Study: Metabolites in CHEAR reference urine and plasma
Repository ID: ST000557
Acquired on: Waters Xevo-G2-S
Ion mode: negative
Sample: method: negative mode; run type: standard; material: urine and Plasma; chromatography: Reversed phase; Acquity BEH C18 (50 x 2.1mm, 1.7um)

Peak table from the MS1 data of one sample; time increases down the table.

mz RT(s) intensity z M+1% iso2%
466.991 252 1.9e3 - - -
497.003 252 1.8e3 - - -
581.001 252 1.7e3 - - -
428.994 252 1.7e3 - - -
558.999 252 1.7e3 - - -
563.023 252 1.6e3 - - -
483.007 252 1.6e3 - - -
370.982 252 1.6e3 - - -
627.020 252 1.6e3 - - -
438.985 252 1.5e3 - - -
739.031 252 1.5e3 - - -
216.913 253 2.8e3 - - -
295.000 253 2.2e3 - - -
144.922 253 2.0e3 - - -
514.995 253 1.8e3 - - -
528.997 253 1.7e3 - - -
683.023 253 1.7e3 - - -
555.004 253 1.6e3 - - -
372.990 253 1.5e3 - - -
614.992 253 1.5e3 - - -
623.026 253 1.4e3 - - -
392.999 254 3.0e3 - - -
354.996 254 2.6e3 - - -
308.991 254 2.1e3 - - -
286.989 254 2.0e3 - - -
278.981 254 2.0e3 - - -
634.999 254 1.9e3 - - -
177.000 254 1.8e3 - - -
465.016 254 1.7e3 - - -
481.016 254 1.5e3 - - -
353.009 254 1.5e3 - - -
547.009 254 1.5e3 - - -
430.988 254 1.4e3 - - -
228.990 255 3.2e3 - - -
397.001 255 3.1e3 - - -
455.003 255 2.8e3 - - -
296.996 255 2.8e3 - - -
340.988 255 2.7e3 - - -
350.992 255 2.5e3 - - -
495.002 255 2.5e3 - - -
